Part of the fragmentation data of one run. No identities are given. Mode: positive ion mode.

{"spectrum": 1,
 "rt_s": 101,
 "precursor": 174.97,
 "msms": {"174.98": 999, "156.96": 397, "122.95": 285, "140.97": 253, "96.96": 249, "133.98": 245, "88.96": 237, "99.96": 229, "49.13": 225, "142.99": 217, "125.97": 213, "72.30": 201, "84.06": 197, "97.17": 197, "60.73": 180, "140.96": 180, "144.26": 180, "138.95": 173, "91.62": 160, "146.53": 160, "152.95": 160, "170.96": 160, "103.52": 156, "134.94": 156, "118.97": 152, "100.95": 132, "158.97": 132, "116.94": 108, "120.95": 96, "45.22": 72, "157.97": 52}}

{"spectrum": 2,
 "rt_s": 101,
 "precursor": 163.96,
 "msms": {"133.98": 999, "134.95": 489, "134.98": 335, "124.98": 314, "115.97": 288, "125.97": 263, "137.94": 258, "145.95": 247, "142.99": 237, "130.98": 232, "57.21": 196, "76.20": 180, "138.95": 165, "152.95": 139, "120.94": 98}}

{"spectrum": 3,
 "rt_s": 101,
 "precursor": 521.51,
 "msms": {"453.95": 999, "396.36": 804, "368.97": 779, "425.88": 714, "470.80": 714, "61.44": 700, "168.98": 688, "433.95": 675, "321.96": 661, "304.87": 649, "370.85": 584, "250.90": 571, "319.92": 571, "413.91": 571, "281.88": 558, "381.85": 558, "455.80": 558, "340.58": 545, "341.95": 545, "361.81": 545, "428.33": 545, "320.93": 532, "447.04": 532, "176.00": 519, "312.96": 519, "339.47": 519, "335.94": 493, "348.47": 493, "312.46": 480, "95.02": 467, "439.25": 467, "242.92": 454, "321.94": 454, "358.45": 454, "394.83": 454, "508.22": 454}}

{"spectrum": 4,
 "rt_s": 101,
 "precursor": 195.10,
 "msms": {"156.96": 999, "174.98": 969, "158.97": 583, "133.97": 554, "148.89": 485, "134.95": 465, "156.97": 435, "136.94": 425, "94.21": 415, "193.00": 415, "174.95": 396, "115.05": 386, "175.98": 376, "138.96": 366, "176.98": 356, "89.81": 326, "120.95": 326, "152.94": 307, "170.96": 307, "180.02": 307, "168.92": 267, "71.11": 237, "178.91": 228, "155.90": 178, "141.45": 129, "135.95": 99, "136.17": 49}}

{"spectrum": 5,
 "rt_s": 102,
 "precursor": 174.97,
 "msms": {"174.97": 999, "138.95": 762, "124.97": 756, "133.97": 524, "120.95": 512, "156.97": 506, "140.96": 412, "76.34": 400, "173.00": 393, "100.45": 387, "150.91": 368, "122.10": 356, "155.96": 356, "86.03": 350, "109.46": 350, "142.98": 343, "136.94": 337, "127.94": 331, "164.46": 331, "115.97": 325, "147.51": 325, "107.47": 312, "146.16": 312, "47.81": 306, "134.96": 306, "80.07": 300, "134.94": 300, "65.15": 293, "85.62": 281, "50.53": 275, "107.96": 275, "145.96": 275, "166.56": 275, "143.14": 269, "113.97": 262, "68.41": 250}}

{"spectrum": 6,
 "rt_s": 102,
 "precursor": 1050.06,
 "msms": {"129.05": 999, "130.16": 437, "733.92": 428, "66.70": 375, "735.62": 375, "129.07": 357, "827.64": 330, "939.45": 330, "1023.93": 330, "943.95": 321, "1025.76": 294, "449.08": 285, "1005.94": 285, "1025.97": 268, "407.93": 259, "944.00": 250, "621.95": 232, "1012.67": 214, "528.67": 205, "922.05": 205, "810.94": 196, "1035.49": 161, "860.60": 152, "338.03": 45, "718.36": 45}}

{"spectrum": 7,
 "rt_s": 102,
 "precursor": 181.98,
 "msms": {"133.98": 999, "124.97": 628, "174.98": 551, "154.96": 344, "116.93": 322, "124.94": 311, "163.96": 300, "102.97": 295, "170.96": 279, "172.97": 279, "173.46": 273, "134.94": 268, "106.97": 251, "120.94": 251, "175.90": 251, "115.97": 246, "165.97": 246, "94.98": 235, "105.00": 218, "138.96": 218, "140.98": 213, "159.04": 207, "142.99": 202, "143.96": 197, "135.98": 186, "155.04": 186, "168.92": 186, "97.99": 180, "100.93": 180, "116.95": 158, "156.98": 147, "140.03": 142, "97.97": 126, "176.88": 120, "135.67": 104, "137.90": 104}}

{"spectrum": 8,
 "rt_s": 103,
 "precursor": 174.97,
 "msms": {"174.97": 999, "156.97": 735, "124.98": 706, "120.95": 599, "133.98": 478, "92.81": 464, "125.98": 450, "106.96": 442, "114.18": 421, "134.96": 414, "134.47": 400, "50.82": 385, "139.15": 385, "140.96": 385, "163.96": 371, "73.14": 364, "88.91": 357, "154.47": 357, "142.99": 342, "158.97": 342, "120.94": 335, "128.45": 335, "134.01": 335, "97.69": 328, "122.96": 328, "135.94": 328, "134.94": 314, "138.96": 314, "101.51": 278, "139.95": 271, "157.97": 250, "159.17": 178, "146.29": 164, "137.03": 136, "142.70": 57, "81.78": 50}}

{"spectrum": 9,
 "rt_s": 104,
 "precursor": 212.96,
 "msms": {"142.99": 999, "124.97": 860, "133.98": 644, "173.97": 433, "134.98": 361, "104.05": 349, "164.98": 343, "150.97": 337, "176.98": 319, "116.93": 307, "164.96": 307, "132.09": 295, "133.89": 295, "145.96": 295, "172.95": 295, "182.94": 289, "138.97": 283, "150.07": 283, "106.96": 265, "163.97": 265, "58.74": 253, "120.95": 253, "169.14": 253, "194.91": 253, "61.97": 247, "104.97": 241, "123.73": 241, "198.97": 241, "161.01": 235, "115.97": 229, "134.94": 223, "146.93": 223, "192.99": 223, "125.97": 199, "138.95": 199, "156.96": 193}}

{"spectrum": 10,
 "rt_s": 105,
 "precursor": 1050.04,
 "msms": {"129.05": 999, "1006.94": 377, "429.55": 212, "791.60": 207, "980.05": 203, "869.60": 189, "769.95": 179, "828.62": 170, "901.99": 170, "740.26": 165, "875.88": 160, "846.02": 155, "880.60": 141, "1025.00": 141, "1007.04": 132, "922.02": 127, "1005.94": 122, "867.93": 118, "496.38": 113, "104.30": 57}}

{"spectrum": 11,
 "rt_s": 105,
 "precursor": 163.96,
 "msms": {"133.98": 999, "124.97": 542, "120.08": 470, "140.97": 457, "129.92": 410, "119.94": 331, "115.97": 324, "143.01": 324, "142.99": 318, "143.49": 311, "121.55": 304, "120.94": 284, "151.99": 278, "125.94": 271, "134.95": 251, "116.94": 218, "135.81": 199, "134.06": 179, "91.24": 165, "156.94": 165, "139.86": 139, "154.95": 106, "146.97": 60, "98.49": 53}}

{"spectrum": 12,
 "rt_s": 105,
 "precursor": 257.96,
 "msms": {"248.94": 999, "88.95": 623, "178.04": 591, "218.94": 559, "236.95": 559, "156.96": 537, "199.42": 537, "234.95": 537, "252.94": 537, "87.60": 526, "176.90": 526, "145.80": 505, "70.77": 494, "216.93": 494, "237.99": 494, "123.39": 462, "190.96": 451, "231.93": 451, "125.01": 440, "233.93": 440, "198.92": 419, "232.97": 419, "186.92": 408, "194.91": 408, "252.95": 398, "152.96": 387, "158.98": 387, "150.67": 376, "170.07": 376, "203.94": 354, "83.53": 344, "158.07": 333, "250.97": 333, "119.42": 322, "172.96": 311, "212.92": 311}}

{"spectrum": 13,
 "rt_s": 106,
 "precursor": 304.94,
 "msms": {"263.91": 999, "56.36": 487, "176.89": 437, "135.67": 428, "163.92": 428, "231.09": 428, "99.01": 420, "50.98": 395, "190.63": 395, "224.89": 386, "291.90": 386, "227.43": 378, "245.90": 378, "299.92": 378, "222.03": 344, "285.39": 344, "154.47": 336, "208.03": 327, "213.88": 327, "193.06": 319, "237.88": 319, "234.95": 311, "204.87": 302, "209.87": 302, "211.87": 302, "209.91": 294, "227.90": 285, "151.08": 277, "267.62": 277, "230.93": 260, "194.91": 243, "266.72": 235, "237.31": 227, "218.90": 218, "265.91": 218, "221.34": 126}}

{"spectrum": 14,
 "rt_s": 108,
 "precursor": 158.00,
 "msms": {"133.98": 999, "152.95": 612, "134.48": 560, "106.96": 534, "143.00": 517, "98.96": 508, "124.98": 508, "134.94": 500, "135.98": 491, "90.57": 413, "116.95": 413, "97.96": 379, "115.96": 379, "67.51": 344, "120.94": 344, "98.46": 327, "138.96": 327, "45.95": 310, "116.93": 301, "69.29": 258, "134.10": 129, "125.94": 103}}

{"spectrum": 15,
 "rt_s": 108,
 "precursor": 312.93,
 "msms": {"294.92": 999, "312.93": 589, "276.91": 437, "264.85": 410, "224.91": 397, "271.42": 357, "123.12": 351, "295.91": 351, "277.91": 344, "258.90": 337, "134.95": 318, "246.92": 318, "260.93": 318, "174.90": 311, "278.90": 311, "249.93": 304, "238.91": 298, "201.80": 291, "269.92": 284, "290.91": 284, "97.49": 278, "227.89": 271, "263.89": 265, "200.89": 258, "191.12": 238, "271.88": 238, "236.86": 232, "236.76": 218, "141.02": 212, "260.89": 212, "170.92": 192, "273.88": 192, "277.95": 192, "238.50": 139, "183.12": 132, "143.34": 112}}

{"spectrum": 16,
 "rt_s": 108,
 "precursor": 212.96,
 "msms": {"133.98": 999, "136.94": 988, "124.98": 701, "187.89": 659, "122.95": 648, "89.45": 617, "115.97": 617, "88.96": 595, "134.94": 584, "125.47": 574, "126.96": 574, "125.22": 553, "168.97": 553, "172.96": 542, "45.97": 531, "116.47": 531, "193.99": 510, "117.96": 500, "107.46": 489, "134.98": 489, "152.95": 478, "47.36": 446, "198.00": 446, "134.48": 436, "99.46": 425, "142.98": 414, "156.92": 414, "174.99": 414, "204.90": 414, "95.51": 404, "174.94": 393, "158.04": 383, "195.90": 383, "116.93": 372, "106.96": 351, "212.92": 351}}

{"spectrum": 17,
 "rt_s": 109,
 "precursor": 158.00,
 "msms": {"133.98": 999, "106.96": 753, "88.95": 733, "142.99": 655, "124.97": 616, "134.94": 532, "107.97": 454, "115.92": 415, "116.47": 415, "116.95": 402, "152.96": 396, "115.51": 376, "125.98": 350, "107.46": 344, "143.49": 344, "115.97": 331, "142.97": 331, "134.48": 324, "135.98": 324, "106.00": 298, "125.07": 285, "134.98": 279, "98.46": 260, "125.47": 253, "138.96": 253, "106.99": 246, "143.99": 227, "101.94": 221, "97.95": 175, "127.00": 162, "133.62": 136, "90.72": 130, "144.38": 71}}

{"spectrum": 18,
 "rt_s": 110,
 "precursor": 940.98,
 "msms": {"424.47": 999, "442.49": 934, "842.07": 917, "78.34": 901, "442.99": 884, "322.96": 819, "545.95": 819, "432.99": 802, "464.90": 786, "498.99": 786, "498.49": 770, "507.50": 753, "423.46": 737, "643.78": 688, "895.92": 672, "451.48": 639, "460.47": 639, "641.53": 639, "590.25": 606, "517.52": 590, "655.08": 590, "691.96": 590, "902.02": 557, "851.98": 524, "782.66": 491, "639.72": 475, "295.94": 442, "407.85": 442, "508.70": 393, "677.98": 393, "926.81": 393, "559.94": 377, "791.02": 344, "559.58": 295, "870.01": 279, "501.86": 246}}

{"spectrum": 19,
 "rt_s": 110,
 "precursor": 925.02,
 "msms": {"922.01": 999, "923.01": 349, "789.99": 115, "677.98": 92, "565.96": 54, "790.99": 46, "321.93": 46, "678.97": 44, "247.93": 38, "433.94": 35, "453.95": 33}}

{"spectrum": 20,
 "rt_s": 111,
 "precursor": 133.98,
 "msms": {"116.93": 999, "88.95": 648, "106.96": 627, "124.98": 521, "125.98": 478, "97.93": 414, "115.97": 372, "104.56": 53}}

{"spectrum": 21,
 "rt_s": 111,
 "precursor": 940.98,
 "msms": {"847.62": 999, "324.93": 947, "387.00": 947, "404.47": 947, "498.48": 879, "442.48": 861, "386.48": 844, "320.53": 810, "338.33": 810, "503.77": 792, "694.76": 792, "368.45": 758, "707.17": 740, "451.48": 723, "432.49": 706, "388.31": 689, "677.95": 689, "424.48": 672, "878.70": 672, "790.04": 655, "370.71": 637, "723.62": 637, "360.43": 620, "463.50": 620, "615.21": 586, "791.00": 586, "395.99": 568, "789.99": 568, "568.71": 500, "922.02": 500, "310.49": 448, "480.96": 448, "901.95": 379, "549.98": 327, "907.87": 276, "866.69": 241}}

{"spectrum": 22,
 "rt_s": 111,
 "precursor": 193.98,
 "msms": {"152.95": 999, "132.90": 577, "116.95": 555, "186.93": 544, "156.97": 533, "116.93": 511, "154.94": 477, "61.62": 455, "176.96": 455, "61.58": 433, "157.96": 422, "134.97": 411, "147.93": 400, "170.96": 400, "134.95": 366, "118.96": 311, "54.38": 266, "155.64": 111}}

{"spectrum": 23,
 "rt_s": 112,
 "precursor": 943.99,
 "msms": {"943.99": 999, "489.71": 375, "348.48": 315, "741.24": 262, "433.93": 250, "508.02": 232, "873.34": 214, "498.98": 202, "851.96": 184, "400.66": 178, "677.97": 178, "944.10": 178, "850.78": 155, "927.52": 155, "678.01": 149, "790.00": 149, "367.86": 143, "901.97": 143, "401.42": 137, "940.80": 119, "368.44": 101, "622.11": 95, "729.69": 83, "754.78": 71, "227.32": 54, "610.96": 30}}

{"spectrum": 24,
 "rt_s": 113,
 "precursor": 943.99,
 "msms": {"943.98": 999, "486.80": 459, "507.52": 410, "747.13": 393, "171.04": 385, "443.11": 360, "498.50": 352, "433.71": 303, "424.73": 287, "902.03": 287, "917.05": 287, "817.67": 279, "368.46": 262, "412.94": 262, "922.04": 262, "903.97": 254, "565.93": 246, "825.61": 237, "936.61": 237, "770.99": 229, "247.93": 197, "657.97": 188, "377.47": 164, "790.02": 164, "807.61": 164, "451.33": 156, "451.50": 156, "498.12": 156, "443.04": 131, "425.97": 115, "930.92": 115, "424.68": 106, "830.73": 106, "855.69": 106, "60.87": 98, "929.45": 74}}

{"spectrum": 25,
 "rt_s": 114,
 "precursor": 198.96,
 "msms": {"174.97": 999, "176.98": 529, "156.97": 378, "175.97": 279, "85.70": 239, "140.96": 239, "70.26": 235, "114.95": 235, "74.91": 219, "120.95": 215, "165.98": 211, "107.00": 203, "122.95": 199, "116.58": 183, "120.94": 183, "120.92": 179, "161.98": 179, "152.96": 175, "178.09": 171, "192.99": 171, "116.93": 167, "135.06": 155, "139.95": 155, "56.57": 151, "138.96": 151, "155.99": 151, "142.91": 147, "158.97": 147, "159.15": 135, "136.98": 131, "184.97": 127, "188.97": 127, "122.72": 119, "176.95": 115, "197.01": 115, "177.14": 111}}

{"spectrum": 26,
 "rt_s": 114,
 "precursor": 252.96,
 "msms": {"234.95": 999, "198.93": 424, "216.94": 359, "180.92": 220, "218.94": 190, "208.93": 172, "252.96": 155, "156.99": 148, "199.92": 148, "194.46": 142, "235.95": 134, "236.95": 133, "77.08": 127, "201.92": 114, "213.16": 108, "178.94": 106, "92.34": 105, "180.64": 105, "179.93": 101, "143.00": 97, "170.01": 97, "188.09": 93, "217.94": 93, "217.00": 92, "126.00": 90, "62.13": 88, "203.94": 88, "220.58": 86, "49.21": 84, "174.99": 84, "56.52": 82, "145.22": 82, "163.85": 80, "167.91": 80, "216.89": 78, "63.92": 77}}

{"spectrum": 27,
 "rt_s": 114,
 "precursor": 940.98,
 "msms": {"480.47": 999, "368.47": 965, "451.48": 863, "424.47": 847, "786.04": 813, "901.99": 779, "544.92": 745, "895.04": 745, "498.49": 711, "878.55": 677, "565.97": 593, "339.48": 576, "452.00": 576, "341.93": 542, "454.95": 542, "738.59": 542, "486.83": 491, "667.70": 491, "902.03": 491, "348.96": 457, "377.80": 440, "883.65": 440, "817.21": 423, "342.92": 372, "378.03": 339, "299.41": 237, "378.28": 220, "811.61": 220, "800.41": 85}}

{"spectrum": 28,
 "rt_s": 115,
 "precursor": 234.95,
 "msms": {"216.94": 999, "234.95": 981, "198.93": 617, "200.92": 505, "179.99": 388, "200.95": 382, "205.43": 370, "136.56": 359, "188.94": 341, "168.93": 323, "214.91": 323, "140.98": 306, "180.41": 306, "170.96": 294, "180.92": 294, "84.92": 282, "154.99": 282, "184.97": 282, "231.42": 282, "136.93": 270, "176.94": 270, "134.98": 264, "156.98": 264, "160.90": 264, "186.88": 264, "161.78": 259, "163.09": 259, "150.91": 253, "143.98": 247, "150.49": 235, "166.93": 235, "67.25": 229, "155.51": 229, "158.92": 206, "218.94": 206, "65.70": 200}}

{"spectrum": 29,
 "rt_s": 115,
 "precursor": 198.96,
 "msms": {"156.97": 999, "152.95": 743, "168.95": 567, "174.97": 519, "140.96": 503, "186.94": 503, "138.97": 488, "176.98": 480, "131.00": 440, "194.98": 424, "122.96": 416, "194.91": 416, "192.99": 400, "156.90": 384, "144.69": 368, "120.96": 360, "127.04": 360, "134.96": 360, "120.14": 352, "188.97": 352, "61.70": 344, "139.83": 336, "122.94": 312, "67.66": 296, "123.96": 296, "116.90": 288, "158.97": 288, "138.95": 280, "157.96": 272, "160.97": 272, "116.93": 264, "136.94": 256, "153.17": 256, "156.70": 256, "193.99": 256, "61.49": 240}}

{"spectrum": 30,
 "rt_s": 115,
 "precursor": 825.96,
 "msms": {"825.97": 999, "594.39": 235, "288.00": 182, "306.39": 182, "469.90": 179, "209.93": 175, "265.89": 172, "497.97": 168, "345.65": 161, "632.59": 161, "467.93": 147, "583.92": 147, "693.93": 147, "808.72": 147, "355.91": 144, "469.93": 144, "645.78": 144, "179.31": 140, "663.10": 140, "522.77": 137, "581.93": 137, "597.97": 137, "492.93": 133, "577.85": 133, "234.65": 130, "286.91": 123, "337.92": 123, "539.94": 116, "336.89": 112, "702.66": 112, "715.70": 109, "726.69": 109, "313.52": 105, "582.98": 105, "221.10": 102, "380.91": 102}}

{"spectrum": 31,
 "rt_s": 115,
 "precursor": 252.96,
 "msms": {"234.95": 999, "198.93": 869, "252.95": 558, "216.94": 422, "218.94": 324, "236.93": 311, "236.95": 253, "180.93": 227, "156.97": 204, "193.88": 191, "232.93": 191, "102.65": 182, "113.69": 182, "69.47": 178, "235.95": 175, "181.92": 172, "193.99": 169, "233.60": 169, "175.15": 162, "214.90": 159, "225.93": 159, "108.23": 156, "174.99": 156, "200.93": 156, "138.96": 152, "76.38": 149, "183.91": 149, "158.92": 146, "192.45": 146, "66.12": 143, "134.94": 143, "105.07": 136, "144.00": 136, "208.92": 130, "217.92": 130, "70.58": 126}}

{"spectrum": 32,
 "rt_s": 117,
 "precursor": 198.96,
 "msms": {"174.97": 999, "156.97": 580, "138.96": 577, "122.95": 376, "140.96": 282, "154.95": 269, "46.37": 256, "160.23": 252, "193.00": 235, "106.99": 213, "125.00": 205, "175.97": 205, "116.94": 201, "158.97": 188, "192.98": 184, "176.01": 179, "194.99": 179, "67.41": 175, "79.96": 175, "157.96": 171, "139.11": 166, "152.95": 166, "176.98": 166, "89.32": 162, "107.70": 162, "158.95": 158, "115.84": 154, "177.97": 154, "118.95": 149, "139.00": 149, "140.99": 149, "171.46": 149, "139.95": 145, "157.99": 145, "122.94": 137, "140.35": 137}}

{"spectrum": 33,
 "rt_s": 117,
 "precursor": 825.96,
 "msms": {"825.97": 999, "357.91": 301, "318.32": 276, "355.94": 276, "332.92": 266, "583.94": 266, "337.89": 256, "652.54": 256, "303.88": 246, "822.08": 236, "146.43": 226, "432.94": 226, "826.06": 226, "247.00": 216, "339.89": 216, "471.92": 216, "622.78": 216, "183.91": 211, "658.97": 206, "695.93": 206, "458.95": 196, "551.15": 196, "676.03": 196, "579.94": 191, "789.93": 191, "407.89": 186, "601.92": 186, "711.94": 186, "161.03": 181, "109.73": 176, "469.90": 176, "563.95": 171, "391.94": 166, "693.93": 166, "740.67": 166, "823.02": 166}}

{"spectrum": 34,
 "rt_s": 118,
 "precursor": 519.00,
 "msms": {"339.48": 999, "381.37": 767, "329.47": 686, "175.99": 585, "320.43": 585, "284.39": 575, "82.60": 555, "146.09": 555, "302.47": 555, "316.93": 555, "323.85": 535, "329.84": 535, "454.94": 524, "397.85": 515, "472.91": 515, "168.98": 504, "73.36": 494, "319.94": 494, "321.96": 494, "330.39": 484, "370.87": 484, "415.83": 474, "453.96": 474, "488.28": 474, "176.03": 464, "261.99": 464, "321.93": 464, "436.81": 464, "442.33": 464, "477.93": 464, "292.48": 454, "434.85": 454, "451.94": 454, "229.91": 444, "320.92": 444, "343.81": 444}}

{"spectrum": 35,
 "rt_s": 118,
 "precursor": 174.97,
 "msms": {"174.97": 999, "138.95": 784, "142.99": 384, "108.96": 344, "159.02": 344, "122.95": 327, "158.97": 327, "156.96": 322, "155.98": 305, "120.95": 299, "129.96": 299, "119.94": 282, "134.04": 271, "142.98": 254, "122.15": 248, "134.95": 248, "158.89": 248, "133.05": 237, "154.96": 231, "127.97": 226, "140.96": 226, "157.97": 226, "133.98": 220, "139.96": 215, "121.10": 203, "59.20": 198, "168.92": 192, "94.74": 164, "159.00": 102, "118.92": 96, "115.97": 56, "157.24": 45}}

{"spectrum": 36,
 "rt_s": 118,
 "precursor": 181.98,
 "msms": {"133.98": 999, "124.98": 545, "97.96": 454, "142.98": 412, "106.96": 370, "93.22": 342, "174.97": 342, "54.14": 321, "134.06": 314, "139.08": 280, "120.94": 272, "156.97": 272, "127.00": 238, "100.93": 224, "152.96": 182, "112.04": 175, "134.94": 140, "114.00": 84, "52.87": 63, "151.06": 35}}

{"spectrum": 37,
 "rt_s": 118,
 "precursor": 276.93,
 "msms": {"234.95": 999, "134.94": 530, "198.93": 464, "252.97": 355, "177.45": 322, "269.91": 308, "223.92": 275, "46.69": 270, "216.94": 265, "154.95": 256, "149.90": 246, "180.92": 241, "152.95": 237, "180.95": 218, "194.91": 218, "217.94": 218, "224.37": 218, "235.93": 208, "136.98": 204, "213.92": 204, "113.95": 194, "152.52": 194, "212.91": 185, "206.90": 180, "176.89": 175, "212.94": 170, "248.94": 170, "170.97": 166, "246.94": 166, "178.96": 156, "204.97": 151, "218.95": 151, "200.91": 147, "184.88": 142, "152.97": 137, "236.95": 137}}

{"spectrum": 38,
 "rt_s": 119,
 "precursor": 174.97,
 "msms": {"174.97": 999, "138.95": 609, "133.99": 375, "156.97": 292, "140.95": 274, "124.97": 259, "136.94": 238, "142.98": 222, "158.98": 222, "122.94": 216, "135.97": 201, "136.95": 201, "120.95": 189, "118.93": 171, "106.97": 165, "154.96": 161, "163.96": 161, "139.95": 158, "89.47": 155, "56.13": 152, "115.97": 152, "148.95": 152, "168.96": 152, "134.94": 149, "134.02": 146, "80.02": 143, "146.22": 143, "88.96": 140, "151.96": 140, "92.01": 137, "120.93": 134, "154.93": 134, "121.94": 131, "172.90": 131, "107.05": 128, "150.95": 128}}

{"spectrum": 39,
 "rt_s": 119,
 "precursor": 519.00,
 "msms": {"395.50": 999, "299.92": 560, "348.99": 512, "386.45": 479, "195.14": 471, "377.88": 463, "339.57": 455, "428.32": 447, "127.95": 439, "113.19": 422, "206.98": 406, "377.91": 398, "454.91": 398, "348.47": 382, "360.92": 382, "339.48": 374, "229.93": 358, "441.15": 358, "349.50": 349, "283.88": 341, "341.93": 341, "354.88": 341, "368.73": 341, "238.96": 333, "297.92": 325, "337.90": 325, "376.47": 325, "444.84": 325, "433.96": 309, "257.97": 300, "477.85": 300, "387.77": 293, "378.86": 284, "255.58": 276, "338.48": 276, "385.48": 276}}

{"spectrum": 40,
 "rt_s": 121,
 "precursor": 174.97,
 "msms": {"138.95": 999, "174.97": 756, "156.96": 724, "120.94": 464, "116.93": 311, "122.95": 306, "121.95": 243, "139.95": 224, "134.94": 192, "133.98": 178, "154.09": 175, "168.96": 175, "163.97": 167, "105.42": 164, "52.92": 156, "150.29": 156, "126.51": 153, "152.96": 153, "127.05": 141, "76.29": 136, "152.36": 136, "106.96": 127, "117.93": 125, "132.01": 125, "116.96": 122, "119.55": 122, "49.11": 119, "72.26": 119, "103.61": 119, "107.08": 119, "115.97": 119, "104.94": 116, "157.96": 116, "140.96": 113, "142.99": 110, "141.95": 105}}

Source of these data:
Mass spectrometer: maXis
Run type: blank
Study: ICBG Stuffs Upload
